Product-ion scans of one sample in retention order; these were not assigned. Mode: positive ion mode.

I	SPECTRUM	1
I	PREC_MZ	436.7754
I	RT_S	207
mass|Rel. Int.
80.057|6
87.045|9
89.060|92
90.065|5
102.068|6
124.081|5
133.085|100
134.089|6
144.077|12
155.099|16
164.106|5
166.088|16
175.095|7
177.111|55
188.103|18
199.124|24
210.117|6
219.121|4
221.137|24
232.128|10
239.143|4
243.152|16
265.164|10
353.211|5
428.261|13
428.760|5
435.221|16
END

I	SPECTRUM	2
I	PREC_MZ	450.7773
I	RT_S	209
mass|Rel. Int.
80.055|15
87.045|10
89.061|92
90.062|4
102.068|11
111.073|6
124.080|13
133.085|100
134.089|5
146.093|13
155.100|33
168.105|5
177.111|59
178.113|5
199.125|20
221.138|27
243.152|5
265.163|8
END

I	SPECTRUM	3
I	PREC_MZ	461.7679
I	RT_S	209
mass|Rel. Int.
80.058|5
87.044|4
89.060|100
102.068|8
131.070|5
133.085|91
134.088|9
144.077|22
146.096|4
155.102|6
166.090|26
175.096|9
177.111|45
188.101|23
199.125|12
210.113|18
221.138|18
232.133|14
243.147|8
254.140|7
END

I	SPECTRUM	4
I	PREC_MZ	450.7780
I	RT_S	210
mass|Rel. Int.
80.056|23
87.046|15
89.061|100
90.063|9
91.057|4
102.068|30
124.080|14
133.085|98
134.089|10
155.099|29
164.098|5
177.112|71
186.117|5
188.114|5
199.127|11
221.137|26
222.139|5
375.129|4
441.276|4
450.775|4
END

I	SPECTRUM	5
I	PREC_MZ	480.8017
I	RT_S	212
mass|Rel. Int.
87.045|10
89.061|100
102.068|10
124.080|8
133.085|90
134.089|7
144.076|17
155.099|11
166.090|24
175.098|5
177.112|64
178.117|5
188.103|14
199.123|23
210.114|11
221.137|37
232.130|11
243.152|25
254.142|10
265.162|12
283.172|5
287.178|4
309.188|4
472.288|10
472.790|9
479.251|21
480.799|6
END

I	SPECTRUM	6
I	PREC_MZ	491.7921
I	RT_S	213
mass|Rel. Int.
87.045|7
89.061|71
103.041|14
114.940|7
133.085|100
134.088|10
144.076|29
145.017|7
166.061|8
166.091|17
177.112|65
188.102|44
189.042|10
210.115|28
221.140|16
232.129|32
239.122|10
243.152|15
254.143|32
276.150|13
298.171|8
461.267|9
472.287|19
480.799|32
481.298|17
483.279|65
483.783|29
484.284|12
END

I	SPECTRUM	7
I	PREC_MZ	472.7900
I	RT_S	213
mass|Rel. Int.
80.057|17
87.046|13
89.061|66
90.062|7
102.068|11
107.072|8
124.080|13
133.086|100
134.089|8
146.093|16
155.098|30
175.093|7
177.113|54
178.113|4
199.125|22
221.139|18
265.167|8
447.103|4
470.329|5
END

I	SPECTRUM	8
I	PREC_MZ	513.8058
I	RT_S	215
mass|Rel. Int.
89.061|90
131.075|6
133.086|100
144.077|28
166.090|38
177.110|35
188.102|41
199.128|7
210.116|30
221.140|26
232.130|21
243.155|11
254.142|19
265.161|14
276.151|10
298.167|7
483.279|6
494.809|6
502.813|32
503.319|18
503.822|7
505.294|60
505.799|18
506.293|10
511.834|6
513.810|44
END

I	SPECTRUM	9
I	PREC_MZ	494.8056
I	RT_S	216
mass|Rel. Int.
87.046|20
89.061|100
102.069|10
103.037|7
111.072|8
124.081|33
131.070|9
133.086|50
146.095|17
150.100|10
155.098|21
156.100|8
174.186|8
175.095|8
177.114|50
182.083|13
199.121|29
210.093|8
221.138|44
222.138|19
254.142|15
265.167|12
367.100|8
375.139|7
389.707|8
398.243|7
468.237|7
492.249|10
END

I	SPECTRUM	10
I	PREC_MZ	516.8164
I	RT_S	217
mass|Rel. Int.
80.057|7
87.046|17
89.061|81
102.067|7
124.082|13
131.068|11
133.085|100
134.088|10
146.093|9
155.098|18
164.106|5
175.092|11
177.112|72
178.115|8
193.054|10
199.123|23
212.131|4
221.138|37
243.147|6
265.166|12
309.201|5
397.259|4
516.813|7
END

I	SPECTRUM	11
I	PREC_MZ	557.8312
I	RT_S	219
mass|Rel. Int.
87.046|12
89.061|100
102.064|11
133.086|99
134.088|12
144.077|27
166.090|28
175.092|11
177.112|79
188.101|36
210.117|49
221.136|29
243.151|14
254.139|23
265.163|20
276.151|31
298.167|15
538.330|17
546.847|49
547.339|46
547.851|13
549.321|99
549.825|47
550.328|15
550.827|14
555.356|28
555.856|24
557.831|99
END

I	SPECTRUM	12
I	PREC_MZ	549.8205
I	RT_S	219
mass|Rel. Int.
80.056|13
87.043|10
89.061|100
90.064|8
131.067|7
133.085|100
134.088|11
144.077|30
155.098|13
166.089|26
175.094|7
177.112|72
188.104|29
210.116|25
219.123|7
221.135|25
230.156|7
232.128|13
243.150|25
254.142|16
265.166|10
276.158|13
298.168|7
538.327|11
538.835|7
546.849|8
547.338|12
549.813|6
END

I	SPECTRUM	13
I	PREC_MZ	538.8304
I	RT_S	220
mass|Rel. Int.
80.056|11
87.045|10
89.061|98
90.060|7
102.068|18
111.073|10
124.079|13
131.070|10
133.085|100
134.089|15
146.092|17
155.097|39
168.113|5
175.098|10
177.112|81
179.117|5
199.126|31
200.131|6
212.128|6
221.138|36
243.154|22
265.161|7
287.177|6
320.198|5
434.152|5
443.674|6
481.753|6
537.323|6
END

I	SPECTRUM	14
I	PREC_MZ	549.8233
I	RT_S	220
mass|Rel. Int.
80.056|6
87.045|21
89.061|100
102.068|15
107.070|8
109.001|6
124.080|15
131.071|8
133.084|75
134.091|8
144.075|9
166.090|24
177.110|50
178.114|7
188.103|15
210.114|19
219.129|6
221.135|16
232.129|6
243.149|12
265.171|7
276.150|7
287.139|7
309.192|7
320.178|9
391.211|6
538.332|14
547.782|6
END

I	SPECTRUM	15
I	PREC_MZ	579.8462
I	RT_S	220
mass|Rel. Int.
89.060|43
133.085|63
144.077|9
166.089|9
175.095|5
177.112|28
178.114|5
188.103|17
193.044|4
210.116|21
221.138|13
232.130|14
254.142|20
265.164|6
276.153|10
298.173|6
309.191|4
560.345|5
560.847|6
568.855|26
569.358|8
569.857|8
571.332|56
571.836|35
572.338|15
577.365|12
577.871|18
579.844|100
END

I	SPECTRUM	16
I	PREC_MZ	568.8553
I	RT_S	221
mass|Rel. Int.
80.055|5
87.047|5
89.060|75
102.067|5
133.085|100
134.089|7
144.078|12
146.092|5
155.099|6
166.088|7
175.093|4
177.112|44
188.103|17
199.127|10
210.119|10
221.137|22
232.128|9
243.150|17
254.144|6
265.164|12
283.177|4
309.198|5
353.213|5
397.240|6
560.343|8
567.191|4
567.294|18
568.858|10
END

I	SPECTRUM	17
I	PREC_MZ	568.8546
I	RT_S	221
mass|Rel. Int.
87.045|18
89.061|59
90.067|5
103.038|6
131.070|7
133.086|100
144.077|10
155.099|9
166.088|8
175.094|6
177.111|50
188.103|17
199.123|11
210.117|25
221.138|28
232.128|17
239.147|5
243.150|23
252.165|5
254.139|12
265.163|9
274.178|6
276.152|9
283.178|5
353.223|7
560.840|5
567.299|15
568.857|7
END

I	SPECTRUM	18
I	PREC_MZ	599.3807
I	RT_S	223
mass|Rel. Int.
80.058|9
87.045|9
89.060|92
133.086|100
144.077|15
166.090|46
177.111|61
178.114|15
188.099|14
210.114|19
221.138|32
232.127|15
243.156|13
254.144|24
265.164|9
295.685|9
298.168|17
309.187|10
419.226|9
571.319|13
582.361|13
590.865|70
591.373|52
593.344|85
593.843|37
594.352|12
597.323|16
599.379|55
END

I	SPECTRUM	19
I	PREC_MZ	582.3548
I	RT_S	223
mass|Rel. Int.
80.057|6
87.045|11
89.061|74
102.069|7
107.071|6
117.091|6
124.080|7
131.073|7
133.085|100
134.089|5
146.095|5
155.099|17
164.106|5
175.092|6
177.111|77
178.114|6
199.126|23
221.136|47
222.140|5
243.147|15
265.162|18
309.196|7
309.692|4
571.336|4
571.833|5
579.317|4
579.844|6
580.347|15
END

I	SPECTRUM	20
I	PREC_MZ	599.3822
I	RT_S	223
mass|Rel. Int.
89.060|100
102.070|6
133.085|65
144.078|18
147.063|8
155.101|9
175.097|7
177.113|41
188.111|6
195.094|8
210.117|32
221.134|10
222.139|7
232.129|16
243.151|10
254.141|12
295.690|6
393.215|9
569.328|6
582.349|9
582.855|7
590.872|33
591.367|41
593.345|34
593.848|30
594.357|9
596.301|10
599.380|25
END

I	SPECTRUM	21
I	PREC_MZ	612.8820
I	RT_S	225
mass|Rel. Int.
89.060|100
124.082|7
133.085|99
134.088|23
155.098|10
166.088|16
175.100|10
177.110|56
186.125|8
188.101|19
199.126|19
210.116|15
221.136|32
232.127|29
243.151|10
252.167|10
254.139|20
265.169|16
276.162|16
287.184|8
295.689|18
309.191|9
317.705|8
344.166|8
604.377|9
604.874|8
611.328|27
612.881|39
END

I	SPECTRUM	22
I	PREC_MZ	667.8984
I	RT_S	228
mass|Rel. Int.
89.060|38
91.080|5
113.059|5
124.084|5
133.085|35
144.078|12
166.089|5
175.095|5
177.113|13
210.116|5
221.138|9
276.153|5
320.174|4
327.195|4
348.732|7
437.242|6
622.033|6
648.431|5
648.892|7
656.904|24
657.403|9
657.916|12
659.383|17
659.888|26
665.431|19
665.920|26
666.306|4
667.898|100
END

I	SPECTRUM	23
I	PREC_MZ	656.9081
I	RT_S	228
mass|Rel. Int.
87.045|11
89.060|100
113.059|14
117.093|16
131.069|9
133.085|89
135.092|8
144.077|20
161.120|10
166.091|10
177.112|80
188.094|14
210.116|26
221.149|13
243.156|28
244.138|15
254.145|16
265.167|36
274.178|12
276.156|13
339.719|24
397.241|12
450.306|8
472.314|8
507.277|10
552.992|9
655.356|51
656.910|28
END

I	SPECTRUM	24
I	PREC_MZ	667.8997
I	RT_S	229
mass|Rel. Int.
87.046|5
89.060|17
102.071|5
133.085|72
144.078|7
146.092|11
166.085|6
175.099|8
177.111|23
188.102|10
210.115|11
221.137|12
254.148|8
265.173|6
276.155|6
287.181|7
317.707|6
320.178|6
327.204|8
353.214|5
648.397|7
656.897|12
659.396|11
659.887|17
660.389|14
665.418|38
665.923|15
667.900|100
END

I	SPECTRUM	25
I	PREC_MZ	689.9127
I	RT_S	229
mass|Rel. Int.
89.060|21
124.083|6
133.085|52
134.090|12
166.090|12
177.108|22
210.113|5
221.134|8
232.127|6
265.159|8
308.695|5
415.978|6
446.687|6
460.123|6
573.632|5
622.021|7
659.888|6
678.922|12
679.417|6
679.936|5
681.397|19
681.900|15
682.406|6
686.366|6
687.431|32
687.940|29
688.379|11
689.907|100
END

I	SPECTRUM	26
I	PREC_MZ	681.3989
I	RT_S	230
mass|Rel. Int.
81.059|9
87.043|7
89.060|100
133.087|83
144.076|22
144.181|9
155.097|11
166.089|12
175.093|7
177.111|42
188.100|13
199.121|10
210.115|9
221.136|11
254.139|20
265.163|15
283.181|12
296.192|9
298.180|10
327.201|9
361.727|10
648.375|7
656.921|11
677.875|10
678.872|11
678.919|23
679.429|10
681.400|22
END

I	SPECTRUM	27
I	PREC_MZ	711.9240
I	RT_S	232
mass|Rel. Int.
89.061|39
90.062|10
102.067|13
117.090|8
131.068|10
133.086|42
144.077|8
153.081|10
177.109|22
188.103|8
221.135|12
254.137|9
274.182|8
287.185|8
303.137|8
304.044|8
589.316|8
689.876|8
700.931|21
701.438|21
701.965|11
703.418|25
703.895|11
704.419|13
709.328|20
709.442|58
709.952|17
711.930|100
END

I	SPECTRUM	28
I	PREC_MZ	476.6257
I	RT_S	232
mass|Rel. Int.
80.056|30
87.044|5
89.061|100
90.063|6
102.068|17
111.073|8
124.080|17
133.086|89
134.088|7
142.094|4
144.077|8
146.092|16
155.098|26
164.103|9
166.090|5
168.105|9
175.095|5
177.112|48
178.113|8
183.079|4
199.127|11
210.114|4
221.137|8
243.159|6
265.166|5
END

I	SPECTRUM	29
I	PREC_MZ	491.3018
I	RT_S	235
mass|Rel. Int.
80.055|23
89.060|100
102.067|39
123.061|11
123.098|9
124.081|38
133.087|56
142.092|8
146.093|12
155.072|7
155.098|32
177.112|85
185.117|9
199.130|10
208.132|14
221.140|41
235.790|7
243.163|7
257.814|7
264.048|7
265.174|12
266.149|8
283.171|9
302.129|7
333.195|7
375.203|9
474.370|9
489.307|7
END

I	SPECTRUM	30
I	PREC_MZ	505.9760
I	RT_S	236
mass|Rel. Int.
80.059|8
87.044|12
89.061|64
102.067|26
103.041|5
111.073|8
124.081|19
131.071|7
133.085|100
144.075|5
146.094|14
155.098|29
164.104|9
166.090|6
168.107|5
177.111|60
178.118|8
199.127|22
221.135|26
265.165|8
END

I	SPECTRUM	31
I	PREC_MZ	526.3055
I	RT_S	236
mass|Rel. Int.
80.056|13
87.043|12
89.061|100
90.062|11
117.089|10
133.084|89
144.077|30
155.095|24
166.088|50
175.091|10
177.112|83
178.118|10
188.101|47
199.095|10
210.115|16
213.798|12
221.134|14
226.085|9
232.133|17
233.069|17
265.167|13
276.153|15
287.170|13
298.179|11
305.161|14
360.898|10
513.307|11
523.262|9
END

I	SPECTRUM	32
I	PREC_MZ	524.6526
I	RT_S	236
mass|Rel. Int.
80.057|11
89.061|100
102.068|18
124.081|28
133.086|91
134.090|8
146.097|9
155.100|19
164.111|7
166.092|27
168.105|10
177.113|70
188.103|14
199.130|12
221.140|30
239.157|8
243.155|12
252.163|10
254.139|13
286.016|7
308.196|8
327.203|7
353.211|8
382.868|7
481.262|8
504.303|9
520.973|7
522.295|9
END

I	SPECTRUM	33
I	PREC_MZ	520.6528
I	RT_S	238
mass|Rel. Int.
80.055|7
89.061|73
102.066|14
111.072|11
124.083|12
131.072|6
133.085|100
144.072|6
146.094|20
155.097|19
164.104|12
177.110|48
193.177|6
195.121|5
199.127|14
210.116|8
211.122|6
221.132|22
222.137|6
332.127|5
377.237|5
378.359|5
400.263|5
497.037|6
502.291|6
517.289|6
518.239|5
518.683|6
END

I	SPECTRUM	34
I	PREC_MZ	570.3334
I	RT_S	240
mass|Rel. Int.
87.047|36
89.061|48
102.070|17
117.090|23
124.078|16
133.084|100
134.091|13
135.106|12
144.076|15
166.090|16
177.110|46
188.103|14
199.126|25
210.113|27
215.126|32
221.144|25
223.148|13
232.128|16
254.142|15
289.160|12
298.170|20
309.184|15
310.204|13
320.184|20
331.166|20
562.996|15
564.997|32
565.331|17
END

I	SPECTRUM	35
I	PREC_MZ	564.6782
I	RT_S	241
mass|Rel. Int.
80.061|19
89.061|100
124.078|40
133.085|81
140.083|16
144.078|16
146.098|28
155.101|18
157.083|12
166.057|14
166.088|24
177.110|86
199.125|58
210.113|19
213.793|15
221.140|54
222.793|11
247.152|11
261.138|12
275.840|13
283.171|16
397.242|16
468.239|12
477.143|11
523.714|12
548.257|15
549.356|16
562.263|12
END

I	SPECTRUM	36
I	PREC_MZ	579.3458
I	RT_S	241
mass|Rel. Int.
87.045|36
89.061|100
102.069|42
124.082|37
131.070|10
133.088|65
146.090|19
155.099|25
177.110|93
190.117|11
199.125|50
204.772|8
208.132|12
210.116|11
221.139|61
232.125|8
234.100|10
243.148|16
254.146|12
265.166|14
320.741|8
321.180|8
327.204|14
435.199|11
479.182|11
559.184|14
577.195|11
577.685|9
END

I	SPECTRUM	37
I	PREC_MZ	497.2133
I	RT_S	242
mass|Rel. Int.
95.050|10
102.066|13
103.050|9
110.068|9
151.100|8
185.091|11
197.128|8
217.122|8
219.115|10
221.130|9
225.121|9
227.181|8
227.928|9
227.952|11
243.120|8
260.053|8
276.151|8
291.190|8
315.130|9
365.240|8
369.198|8
376.006|11
391.184|8
457.221|18
478.242|9
484.025|10
495.263|8
497.218|100
END

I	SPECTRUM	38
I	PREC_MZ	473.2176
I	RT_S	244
mass|Rel. Int.
87.047|26
89.061|17
95.050|20
102.066|13
124.081|26
133.087|21
145.067|14
173.093|13
177.092|13
177.111|33
189.049|14
191.103|19
196.084|19
199.110|16
205.096|15
219.111|25
267.133|14
351.191|21
369.203|17
377.174|21
395.184|20
397.202|21
410.204|21
413.195|34
438.205|15
443.201|19
471.256|17
473.216|100
END

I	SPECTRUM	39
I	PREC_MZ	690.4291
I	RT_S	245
mass|Rel. Int.
89.060|12
116.868|5
117.055|6
133.085|8
177.110|10
215.096|5
215.125|100
216.128|11
217.136|11
218.901|5
259.151|32
303.179|17
347.195|5
348.206|7
369.214|5
388.943|6
390.270|5
418.964|6
543.255|5
561.096|5
622.028|6
635.011|5
655.384|9
667.006|14
673.405|15
685.540|5
688.907|5
690.433|71
END

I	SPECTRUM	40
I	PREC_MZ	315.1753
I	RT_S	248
mass|Rel. Int.
83.050|10
121.063|7
136.951|6
137.094|8
137.129|6
147.087|11
185.115|7
195.121|8
198.130|6
202.112|7
205.075|5
206.072|7
210.917|10
220.024|7
221.156|7
229.134|7
234.127|8
243.113|7
257.129|24
271.139|8
272.221|7
275.091|6
281.155|8
289.151|26
291.892|8
299.134|20
313.193|8
315.176|100
END

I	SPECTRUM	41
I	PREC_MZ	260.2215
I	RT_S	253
mass|Rel. Int.
88.076|19
123.118|11
132.066|6
145.017|6
149.063|13
151.113|11
157.085|7
171.071|8
183.136|6
187.024|9
190.048|7
201.144|6
214.219|9
223.042|9
223.168|9
224.168|7
233.985|10
237.027|8
240.034|8
240.909|9
241.193|6
243.217|7
260.223|100
END

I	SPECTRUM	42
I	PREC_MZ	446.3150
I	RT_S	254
mass|Rel. Int.
89.059|8
102.067|5
103.073|5
121.078|5
127.083|6
128.070|10
135.112|5
138.054|5
156.103|5
159.078|5
173.071|6
181.945|6
194.126|6
215.127|5
235.040|7
237.124|7
248.063|6
255.090|5
328.088|4
359.043|6
368.194|5
393.129|5
404.806|6
428.314|100
429.322|28
430.332|17
443.235|6
444.696|7
END

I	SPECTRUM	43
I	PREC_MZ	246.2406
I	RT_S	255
mass|Rel. Int.
110.104|8
124.087|6
125.097|9
176.095|5
187.007|8
228.231|13
246.241|100
END

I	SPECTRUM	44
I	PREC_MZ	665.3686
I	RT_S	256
mass|Rel. Int.
133.087|7
147.082|8
207.060|7
246.987|9
297.111|10
299.117|7
308.844|11
317.187|8
343.178|13
367.183|8
371.141|9
373.320|7
423.171|9
471.276|7
474.130|8
507.139|11
521.267|9
605.351|7
618.336|7
622.021|9
628.938|7
629.078|8
631.248|7
633.415|9
635.946|9
653.275|9
663.347|8
665.377|100
END

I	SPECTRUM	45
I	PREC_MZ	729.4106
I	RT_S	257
mass|Rel. Int.
251.094|5
269.105|11
287.116|24
288.120|5
305.126|31
306.129|4
499.258|100
500.260|26
501.264|5
END

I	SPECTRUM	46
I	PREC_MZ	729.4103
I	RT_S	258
mass|Rel. Int.
133.084|6
211.060|5
251.089|9
259.032|5
269.103|12
276.141|5
287.116|28
305.128|31
306.130|20
323.136|12
324.137|5
367.137|5
499.258|100
500.263|30
501.266|6
517.269|4
579.336|4
603.240|4
726.424|4
END

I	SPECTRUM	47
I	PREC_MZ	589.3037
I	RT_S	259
mass|Rel. Int.
109.097|9
147.063|6
149.131|6
183.141|6
209.117|6
252.145|7
297.119|11
299.141|7
332.177|8
333.180|26
334.186|8
335.204|7
343.176|7
346.195|29
347.196|19
348.206|28
404.217|8
406.209|34
421.232|24
464.220|67
465.225|52
466.231|29
467.239|7
475.993|6
524.326|7
572.287|7
586.331|12
589.305|100
END

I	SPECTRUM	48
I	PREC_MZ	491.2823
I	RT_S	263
mass|Rel. Int.
86.096|4
147.119|5
149.096|4
161.127|6
177.115|6
193.047|9
193.976|4
200.120|4
205.109|5
235.133|4
236.147|5
238.087|4
239.156|5
251.081|4
257.900|5
311.048|5
346.952|5
347.714|5
350.125|4
391.854|5
407.904|6
415.150|5
430.334|6
431.330|7
488.300|5
489.172|7
489.265|5
491.286|100
END

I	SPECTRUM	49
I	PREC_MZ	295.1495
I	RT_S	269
mass|Rel. Int.
81.073|3
83.084|3
85.104|2
151.116|3
153.124|4
175.111|3
175.147|4
178.097|3
183.027|2
184.117|4
199.067|2
212.961|3
235.130|17
236.134|7
237.111|2
237.130|3
237.879|2
239.003|2
250.934|2
255.150|3
257.200|2
257.266|2
259.207|2
276.891|3
277.219|2
293.120|3
295.149|100
END

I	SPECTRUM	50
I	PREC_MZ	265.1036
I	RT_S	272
mass|Rel. Int.
115.112|7
132.959|7
156.950|6
160.047|8
178.985|7
205.045|5
208.087|6
224.165|6
225.040|4
229.125|5
240.928|8
263.237|7
265.104|100
END

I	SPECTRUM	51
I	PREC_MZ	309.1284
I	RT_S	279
mass|Rel. Int.
107.086|6
151.075|8
167.108|8
179.999|7
187.134|9
209.113|8
244.021|7
249.105|8
260.120|9
261.835|14
265.049|6
275.199|10
291.205|9
293.210|6
307.138|7
309.130|100
END

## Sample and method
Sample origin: Homo sapiens
Acquired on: maXis impact HD
Study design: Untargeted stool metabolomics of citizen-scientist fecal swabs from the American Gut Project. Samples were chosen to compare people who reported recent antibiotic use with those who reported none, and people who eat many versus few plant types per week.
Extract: 90% ethanol-water
Method: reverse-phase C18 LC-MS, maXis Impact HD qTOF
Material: stool (fecal swab)
Data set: American Gut Phase 1 - Metabolomics
Repository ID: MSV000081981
